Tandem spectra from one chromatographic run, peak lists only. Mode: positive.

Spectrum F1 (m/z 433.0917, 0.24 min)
185.0432 19
186.0481 3
203.0519 42
204.0553 3
365.1053 100
366.1085 16
367.1123 3

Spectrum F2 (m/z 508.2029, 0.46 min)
120.0812 91
121.0842 8
131.0490 4
149.0601 5
166.0867 100
167.0898 11
279.0380 2

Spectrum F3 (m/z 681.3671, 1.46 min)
286.1776 5
379.1679 5
396.2000 9
610.3298 4
622.0292 21
681.3690 100

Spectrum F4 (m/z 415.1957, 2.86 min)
91.0539 5
112.0861 8
119.0458 13
136.0762 100
137.0769 7
157.1009 9
185.0930 6
209.1012 6
227.1143 53
228.1308 5
239.1059 5
244.1430 38
245.1316 6
379.2174 13
407.2032 11
408.2103 7

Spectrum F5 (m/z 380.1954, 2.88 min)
70.0672 6
84.0456 15
84.0823 4
102.0563 4
104.0533 6
112.0864 8
115.0888 3
130.0501 42
140.0813 4
141.0993 3
147.0762 24
174.1365 4
183.1242 16
183.1470 6
185.0977 4
200.1503 11
209.1180 3
212.1017 3
213.0897 11
227.1154 13
255.1092 21
272.1349 100
273.1402 15
315.1777 62
316.1826 8
358.1523 4
375.1818 28
376.1890 8

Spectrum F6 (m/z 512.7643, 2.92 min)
84.0447 2
91.0564 4
112.0857 4
119.0486 5
129.0677 2
136.0758 100
137.0801 11
147.0439 3
169.1346 5
181.0959 3
197.1285 2
240.0995 3
268.1404 4
285.1664 2
286.1743 4
292.1322 4
299.1387 16
300.1407 3
340.7003 2
396.2029 4
413.2299 3
425.2488 2
442.2748 5

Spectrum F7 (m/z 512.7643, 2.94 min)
101.0719 3
112.0859 4
115.0864 4
119.0507 6
136.0303 3
136.0757 100
137.0797 9
146.0939 3
147.0461 5
169.1365 5
181.0991 4
197.1267 4
240.0958 8
252.1189 4
257.1249 5
268.1386 4
285.1696 4
286.1805 7
292.1291 3
299.1393 19
300.1388 5
303.1351 3
327.1365 3
379.1714 3
396.1982 10
413.2272 3
425.2497 4
442.2812 4

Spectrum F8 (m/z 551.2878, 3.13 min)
70.0673 8
101.0719 7
110.0723 11
155.0950 12
157.0973 11
183.1493 12
185.0938 10
199.1078 8
201.1200 6
211.1455 8
217.1186 100
218.1210 9
226.1195 15
239.1335 9
249.0970 7
266.1252 23
280.1646 9
286.1375 8
295.1489 7
295.1780 7
298.1769 14
304.1524 17
305.1612 7
323.1716 50
324.1728 7
343.1753 6
505.3181 9
533.3071 8

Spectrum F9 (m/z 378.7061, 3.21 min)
70.0662 15
84.0825 21
86.0976 10
88.0411 7
110.0719 100
111.0754 9
120.0822 14
129.1022 71
139.0885 7
166.0629 31
166.0879 9
176.1178 13
178.1340 10
184.1095 8
209.0918 20
221.1021 6
223.1566 18
224.1757 14
226.1194 10
234.1224 16
235.1195 12
244.1296 16
251.1501 26
252.1707 10
263.1396 56
264.1436 9
336.1655 6
364.1731 8

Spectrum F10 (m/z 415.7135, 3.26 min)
70.0671 10
84.0456 16
101.0707 6
104.0525 5
112.0862 8
155.0819 5
157.1091 4
183.1243 12
183.1486 8
185.0950 3
188.0943 5
200.1031 18
200.1505 9
201.0887 13
202.0909 4
213.0875 11
227.1145 10
255.1077 17
272.1362 100
273.1382 14
315.1778 58
316.1801 7
358.1526 6
375.1813 39
376.1840 10
386.1510 5
403.1759 61
404.1772 12

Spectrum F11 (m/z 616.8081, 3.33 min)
157.0981 8
183.1490 9
185.0916 10
211.1449 8
217.1185 100
218.1208 10
226.1187 10
269.1073 25
280.1650 5
286.1382 8
295.1780 5
298.1758 13
304.1497 25
305.1560 8
323.1712 26
324.1722 6
360.1682 11
391.1726 11
397.1651 23
398.1676 6
408.6967 5
477.9915 6
505.3118 6
514.2891 9
533.3080 10
540.0058 16
558.0171 6
602.3298 8

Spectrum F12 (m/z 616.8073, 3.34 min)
70.0667 7
157.0967 8
183.1495 10
185.0925 9
199.1087 5
211.1443 7
217.1183 100
218.1211 10
226.1185 10
241.1117 5
269.1068 26
280.1653 5
286.1391 8
298.1765 13
304.1498 22
305.1553 9
323.1713 30
324.1728 6
360.1674 9
391.1723 15
397.1651 26
398.1678 6
408.6935 6
505.3119 8
514.2859 7
533.3082 10
540.0048 10
602.3291 7

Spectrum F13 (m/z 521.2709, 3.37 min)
70.0666 5
72.0804 8
86.0975 13
112.0868 5
119.0491 6
136.0756 100
137.0771 7
157.0975 11
185.0936 11
185.1649 28
186.1723 4
202.1207 5
213.1601 7
223.1067 6
227.1136 27
228.1160 6
239.1031 15
244.1393 9
275.1480 5
296.1830 5
314.1373 5
340.1950 6
357.2214 7
390.1757 5
407.1993 6
423.1873 7
456.2918 14
457.2885 6

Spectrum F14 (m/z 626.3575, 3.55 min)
86.0964 3
143.1168 3
171.1108 3
175.1169 5
250.1186 4
271.1733 4
285.1494 3
311.1707 4
339.1632 3
393.9677 2
476.9943 2
477.9886 3
478.9834 2
539.9998 2
541.0045 10
559.0160 4
622.0269 3
623.0276 100
624.0287 25
626.3580 44

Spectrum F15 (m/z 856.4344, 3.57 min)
155.0804 4
186.1218 7
213.1582 3
214.1173 6
247.1267 3
256.1281 3
284.1213 46
285.1244 5
369.2107 16
370.2122 4
397.2057 52
398.2090 8
399.2175 3
468.2796 6
478.2600 3
496.2729 25
497.2329 7
497.2733 7
582.3274 3
610.3162 11
611.3173 4
625.3106 3
643.3243 100
644.3268 36
645.3290 5
709.3805 9
710.3831 3
856.4344 28

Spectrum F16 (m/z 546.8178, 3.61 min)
70.0666 6
105.0655 10
115.0864 4
129.1014 8
130.0491 9
147.0747 37
169.1297 3
181.0592 5
188.1024 3
216.0952 15
226.1538 34
227.1005 8
227.1566 4
244.1263 100
245.1290 12
256.1623 3
307.2090 4
325.2208 10
353.2165 5
369.2451 6
410.3099 4
422.2667 4
438.3051 8
521.3414 3
522.3010 4
535.3547 5
540.3107 9
541.3127 4

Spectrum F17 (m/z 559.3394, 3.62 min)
86.0968 47
157.0596 12
174.0855 12
185.0540 13
199.1784 100
200.1805 14
201.1219 7
202.0802 67
203.0826 7
212.0906 11
227.1726 54
228.1768 6
229.1159 16
246.1418 27
270.1423 40
271.1444 7
288.1533 7
296.1935 6
298.1377 9
314.2049 14
315.1633 11
316.1464 39
333.1740 36
334.1763 6
429.2318 21
430.2302 7
446.2542 7
559.3380 11

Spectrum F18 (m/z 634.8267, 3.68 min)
86.0961 31
87.0547 10
133.0586 100
136.0743 54
143.1170 20
171.1136 6
185.0922 9
185.1621 46
186.1615 7
201.1245 6
202.1136 10
213.1553 20
221.0885 12
227.1068 6
229.1183 10
244.1358 10
246.1444 16
303.1621 10
428.2939 6
439.2646 6
456.2878 31
457.2864 7
466.2253 6
512.2614 11
512.7618 8
591.3483 8
619.3472 13
620.3474 13

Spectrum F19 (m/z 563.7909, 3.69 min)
86.0970 13
101.0695 8
102.0532 9
110.0700 25
129.0999 29
185.0863 9
197.1254 32
215.1374 79
216.1396 13
217.1302 8
225.1227 8
226.0807 17
226.1153 9
229.1524 44
235.1151 15
244.1220 17
263.1352 100
264.1355 14
339.2031 12
382.1784 10
383.1802 8
400.1939 9
433.7262 11
434.2115 9
466.2678 11
467.2570 8
554.7881 8
563.7896 26

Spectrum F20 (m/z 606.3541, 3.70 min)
70.0659 13
86.0960 13
129.1007 26
147.0748 29
169.1310 15
173.1266 88
198.1217 15
201.1210 42
216.0946 15
226.1160 49
226.1524 54
244.1258 100
245.1291 13
325.2193 12
354.2087 43
356.1899 21
384.2191 39
384.7207 17
407.2344 15
425.2455 60
426.2489 17
427.2574 12
438.3012 21
455.2545 14
475.7811 15
496.3164 16
524.3120 80
525.3151 25

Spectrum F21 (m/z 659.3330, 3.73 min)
70.0669 3
169.0954 2
171.1111 5
217.1315 20
218.1355 2
245.1114 100
246.1144 13
268.1621 11
316.1630 3
387.2345 4
392.1783 7
415.2317 4
489.2295 21
490.2317 6
560.2670 3
659.3344 3

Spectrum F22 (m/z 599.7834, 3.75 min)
70.0653 8
127.0867 8
136.0747 17
142.0843 18
157.0962 5
165.0513 9
169.0945 4
182.0800 21
185.0895 5
187.1061 100
188.1098 11
193.0930 8
215.1009 14
217.0776 5
239.1011 12
251.1092 4
303.1501 8
317.1501 5
356.1544 7
359.6954 16
373.1808 6
373.6940 7
402.2036 4
453.2080 7
470.2311 9
492.7392 72
493.2409 53
493.7401 16

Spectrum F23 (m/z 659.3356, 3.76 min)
169.0990 3
171.1112 4
217.1297 18
218.1365 5
244.1230 3
245.1112 100
246.1130 10
268.1611 9
392.1773 7
415.2257 3
489.2306 16
490.2350 10
560.2552 3

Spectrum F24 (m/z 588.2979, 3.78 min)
70.0657 8
120.0804 9
166.0851 32
167.0901 4
169.1326 88
170.1350 10
181.0956 19
182.1010 3
197.1272 81
198.1294 9
199.1063 4
209.0903 25
210.0920 4
217.1337 2
229.1156 3
263.1366 100
264.1406 16
265.1423 2
298.1744 5
308.1563 3
326.1685 67
327.1720 12
328.1743 2
374.1680 13
392.1805 10
393.1825 3
423.2201 3
588.2978 24

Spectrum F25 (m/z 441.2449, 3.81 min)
84.0435 6
84.0821 6
86.0975 12
129.0998 7
136.0744 8
147.0432 100
148.0469 12
173.1275 24
183.1501 6
204.1006 67
205.1055 13
221.1294 6
226.1545 10
229.1548 19
275.1750 13
292.2012 22
293.1992 7
321.1595 5
322.6932 11
323.1954 7
326.2049 15
374.1770 10
386.7198 7
396.1912 6
430.2376 14
430.7400 8
437.2482 7
438.2401 6

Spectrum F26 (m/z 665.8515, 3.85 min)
173.1300 5
217.1180 4
244.1278 7
449.7361 3
477.9806 3
515.7845 3
530.2917 16
530.7957 6
539.9988 4
544.2798 3
601.8299 7
602.3249 3
622.0237 100
623.0273 11
643.3466 4
644.3564 3
657.3412 6
657.8486 4
665.8489 34

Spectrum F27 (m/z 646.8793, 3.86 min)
70.0657 3
101.0715 2
129.1009 3
130.0496 3
147.0759 28
173.1279 12
183.1488 2
201.1232 6
211.1424 3
216.0990 3
226.1541 16
227.1017 9
244.1283 100
245.1312 14
279.1315 7
305.1806 2
325.2239 4
398.2025 2
416.2121 2
438.3080 5
440.2510 2
535.3546 2
606.4338 3
634.4245 9
635.4282 3

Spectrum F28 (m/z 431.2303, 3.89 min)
70.0666 13
84.0436 14
86.0952 41
101.0700 18
110.0696 15
119.0423 6
120.0780 6
136.0735 100
137.0775 10
147.0418 8
169.1301 10
181.0936 52
182.0952 6
199.1769 58
200.1786 13
207.1192 14
209.0863 7
213.0817 8
215.1363 69
227.1713 36
228.1654 10
230.1114 7
249.1540 13
258.1027 18
275.0954 8
277.1522 7
292.1239 36
421.1684 8

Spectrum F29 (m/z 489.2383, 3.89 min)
70.0656 7
84.0439 13
101.0698 11
120.0787 42
155.0784 5
166.0830 57
167.0885 6
172.1059 6
183.1221 6
183.1467 11
188.0906 10
202.0891 7
213.0837 7
227.1085 6
237.1205 14
255.1039 14
272.1303 57
273.1334 9
293.1585 11
315.1717 33
316.1751 5
358.1469 6
375.1740 29
376.1780 5
386.1458 9
403.1687 100
404.1706 23
405.1659 8

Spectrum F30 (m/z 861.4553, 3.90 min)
136.0724 23
181.0943 12
199.1777 14
215.1362 75
227.1708 34
258.1039 31
292.1240 53
326.1646 14
344.1741 17
390.2316 19
391.2325 8
405.2083 12
407.2581 14
421.1656 51
422.1670 15
472.2281 13
484.2704 9
518.2850 29
519.2900 14
534.2480 26
535.2516 10
562.2370 8
619.3405 21
620.3404 8
635.2910 10
647.3287 100
648.3340 37
861.4571 52

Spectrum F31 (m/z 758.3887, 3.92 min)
120.0782 2
169.0932 7
171.1449 5
199.1391 10
217.1282 14
245.1076 100
246.1107 12
270.1742 8
288.1632 4
296.1532 4
316.1574 8
367.2247 7
372.2190 2
392.1716 9
393.1750 2
486.2952 6
489.2219 43
490.2248 13
491.2276 2
514.2891 10
515.2920 3
560.2570 16
561.2593 5
758.3879 18

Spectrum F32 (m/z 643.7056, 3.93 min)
86.0958 26
129.0992 18
147.0731 24
169.1292 20
173.1249 35
197.1241 11
198.1189 11
201.1170 28
226.1129 36
226.1497 40
244.1225 100
245.1258 13
296.1898 19
354.2046 44
355.2073 11
356.1830 15
384.2122 35
384.7157 13
401.2280 10
407.2289 13
425.2406 39
426.2429 16
438.2966 16
455.2508 13
524.3040 71
525.3080 21
532.3151 14
634.4139 13

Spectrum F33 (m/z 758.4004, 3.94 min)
120.0791 3
141.1013 2
169.0952 8
171.1484 6
199.1422 11
217.1311 17
245.1115 100
246.1148 12
247.1156 2
270.1776 10
288.1687 4
296.1592 4
316.1621 10
367.2312 8
372.2244 2
392.1770 8
393.1808 2
486.3046 4
489.2295 38
490.2321 11
514.2973 8
515.2993 3
560.2662 16
561.2672 4
758.4000 14

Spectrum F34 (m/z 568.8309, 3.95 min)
127.0852 11
129.1013 10
141.1007 22
147.1119 11
169.0954 22
173.1265 9
186.1217 100
187.1244 7
198.1222 18
214.1169 13
226.1156 61
226.1518 9
227.1209 7
243.1348 12
244.1635 59
245.1672 8
339.1994 27
340.2053 7
343.2292 7
356.2189 8
371.1878 8
440.2478 8
462.2766 33
462.7789 21
463.2782 8
468.2402 49
469.2465 11
553.3339 7

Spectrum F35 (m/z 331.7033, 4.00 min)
105.0361 13
112.0852 9
120.0825 23
141.1036 7
149.0106 5
149.0606 100
150.0605 6
175.1193 11
225.1668 7
288.2051 8
322.1888 8

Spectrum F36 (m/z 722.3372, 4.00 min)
110.0721 6
120.0827 25
191.1167 30
199.1060 8
203.1241 8
205.1191 6
217.1386 10
219.1123 26
231.1184 8
244.1283 41
245.1318 18
255.1433 16
262.1167 6
333.1559 15
341.1823 100
342.1850 44
358.1577 13
488.2466 7
489.2497 11
543.2355 13
556.2639 19
556.7632 12
557.2729 7
613.2794 13
613.7833 8
614.2839 7
672.2755 12
719.3626 8

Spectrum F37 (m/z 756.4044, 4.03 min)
159.0921 25
204.1138 8
226.1179 6
228.1331 4
230.1137 57
231.1161 7
287.1532 7
298.1186 11
315.1456 100
316.1495 16
317.1494 4
341.2169 8
343.1974 22
344.2018 3
355.1608 7
397.1875 7
414.2140 88
415.2166 26
428.2267 4
454.2271 6
499.3022 7
500.3067 4
510.2686 6
527.2976 35
528.2977 12
585.3230 13
624.3412 4
756.4050 19

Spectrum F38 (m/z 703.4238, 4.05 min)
86.0972 3
129.1038 2
130.0492 3
147.0766 17
173.1271 3
201.1242 5
226.1210 2
226.1556 9
227.1044 6
244.1294 100
245.1312 13
246.1355 2
296.1960 3
401.2431 2
438.3056 4
440.2509 3
529.3059 2
634.4299 9
635.4300 3

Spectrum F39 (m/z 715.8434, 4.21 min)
70.0668 19
141.1019 18
145.0597 17
148.0605 87
169.0952 21
183.1492 100
211.1438 30
212.1041 78
235.0910 58
268.1633 24
274.1033 29
292.1150 30
309.1557 18
387.1806 15
408.2059 27
465.2226 23
465.7230 24
502.2542 89
503.2509 17
534.2207 40
556.2955 22
605.2543 66
606.2622 20
647.3096 21
690.3378 36
691.3527 26
700.3304 18
713.3478 41

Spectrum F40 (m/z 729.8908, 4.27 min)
136.0760 100
137.0803 13
155.0809 7
169.1346 25
181.0978 51
197.1278 17
199.1078 5
202.0876 5
258.1049 9
263.1396 6
264.1377 14
275.1020 28
292.1284 67
293.1313 10
336.6952 5
393.2285 8
404.1465 8
421.1698 37
422.1741 9
476.2593 5
519.8033 9
520.3093 13
584.3290 10
622.0349 6
672.3840 17
673.3868 10
712.3790 6
729.8908 16

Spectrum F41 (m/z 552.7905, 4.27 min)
70.0668 11
110.0703 4
129.1036 5
136.0771 32
183.1504 17
213.0870 12
217.1340 25
218.1358 5
230.1141 100
231.1172 12
233.1265 5
235.1456 15
240.1685 4
245.1306 14
256.1310 5
261.1245 4
263.1353 12
306.1429 4
328.1643 5
329.1720 4
341.2268 6
346.1788 11
359.1701 4
360.1770 4
369.2178 4
385.1872 9
403.1982 14
500.2487 5

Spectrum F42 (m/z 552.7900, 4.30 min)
70.0668 14
116.0690 5
133.0582 4
136.0749 24
137.0799 10
155.0819 7
183.1485 11
213.0891 24
217.1330 19
226.1570 4
230.1137 100
231.1144 15
233.1321 5
235.1437 24
239.0473 4
245.1289 23
261.1255 5
263.1397 10
328.1704 9
337.2235 4
341.2267 5
346.1770 9
359.1757 5
360.1920 6
385.1839 6
403.1961 20
500.2440 6
501.2574 4

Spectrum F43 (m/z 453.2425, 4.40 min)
70.0667 20
120.0803 86
121.0876 8
141.1021 5
169.0965 10
171.1486 5
217.1328 40
219.1489 65
220.1545 7
222.1290 7
245.1136 100
246.1071 8
247.1455 55
248.1488 13
301.1949 7
346.2102 14
417.2481 6

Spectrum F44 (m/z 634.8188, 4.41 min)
70.0673 6
86.0975 4
120.0812 3
136.0753 11
185.1658 4
213.1599 5
228.1351 5
229.0943 5
233.1275 12
243.1073 7
261.1228 6
263.1388 22
279.1342 100
280.1368 17
340.1230 4
342.1780 5
357.1506 8
359.2048 6
390.1794 4
426.2024 7
442.1920 5
470.2356 8
487.1955 4
504.2202 7
583.2536 4
600.2738 5
617.3045 12
618.3100 4

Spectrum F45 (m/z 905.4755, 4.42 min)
169.0965 5
217.1322 10
219.1496 11
245.1126 100
246.1194 21
247.1448 26
268.1639 6
316.1614 6
318.1876 6
346.2151 26
347.2156 8
389.2526 4
392.1879 15
417.2495 24
418.2535 8
489.2347 65
490.2387 31
491.2484 5
514.3070 10
515.2959 5
519.2985 9
560.2674 19
561.2791 8
633.3689 5
661.3673 21
662.3759 7
672.7665 5
905.4772 34

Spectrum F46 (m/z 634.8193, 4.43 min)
70.0666 8
86.0976 6
136.0764 10
185.1660 3
213.1598 4
228.1344 9
229.0931 4
233.1279 11
243.1077 10
246.1210 3
261.1219 7
263.1387 15
279.1345 100
280.1380 17
340.1283 4
342.1776 4
357.1520 11
359.2052 7
390.1776 5
426.2040 4
442.1913 4
470.2379 9
487.1927 4
504.2216 7
583.2562 4
600.2779 5
617.3040 10
618.3074 4

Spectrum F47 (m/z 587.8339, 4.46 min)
70.0663 6
148.0622 3
217.1352 4
227.1028 3
245.1136 100
246.1161 11
253.1663 12
254.1728 3
270.1927 7
400.2334 9
401.2374 3
417.2616 4
471.3055 2
488.3335 4
489.3401 2
499.3046 4
516.3301 6

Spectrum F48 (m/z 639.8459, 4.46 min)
70.0668 9
155.0817 10
169.1336 100
170.1361 6
197.1033 5
197.1292 21
226.1551 5
241.0832 7
263.1409 5
310.2113 6
320.1244 5
320.1593 6
336.2032 5
336.6939 7
338.1350 52
339.1380 17
368.2292 4
393.2260 5
409.2080 35
410.2127 10
437.2052 38
438.2119 9
459.2383 6
467.2759 4
476.2642 11
519.8082 11
520.3111 8
550.2902 4

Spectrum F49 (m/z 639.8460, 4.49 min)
70.0663 5
84.0477 5
155.0837 9
169.1337 100
170.1365 13
197.1278 23
241.0815 10
254.1648 5
255.0959 10
263.1316 7
264.1455 5
311.2145 6
320.1630 11
336.2033 7
336.6917 8
338.1347 53
339.1385 11
367.2397 7
409.2047 27
410.2131 18
410.2464 15
437.2021 43
438.2064 13
459.2348 11
476.2595 11
519.8050 15
520.3198 4
550.2858 8

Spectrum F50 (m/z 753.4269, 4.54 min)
167.0821 16
169.1338 94
170.1358 13
195.0754 22
197.1300 59
212.1038 38
213.0858 18
229.1549 100
230.1149 85
230.1584 13
240.0992 36
241.0827 25
258.1086 73
310.2119 24
338.1330 40
355.1622 17
409.2077 32
436.2213 21
437.2035 22
438.2087 11
567.3126 14
624.8763 81
625.3805 42
625.8775 19
744.4213 44
744.9247 37
745.4131 19
753.4293 38

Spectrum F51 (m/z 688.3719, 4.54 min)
70.0675 17
116.0702 22
155.0821 14
169.1334 100
170.1358 11
197.1299 29
199.1074 23
209.0924 18
227.1020 15
229.1554 72
230.1583 12
280.1650 21
308.1628 10
310.2108 9
326.1753 15
338.1347 58
339.1386 10
393.2455 14
409.2088 36
410.2099 9
410.2502 9
437.2039 52
438.2038 11
478.2679 8
550.2845 14
568.3298 12
573.3129 8
683.3900 9

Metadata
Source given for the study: food metagenome
Mass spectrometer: maXis
Material: food and beverage
Method: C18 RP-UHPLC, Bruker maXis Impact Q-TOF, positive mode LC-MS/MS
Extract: ethanol
Dataset: Global Foodomics dataset 3500
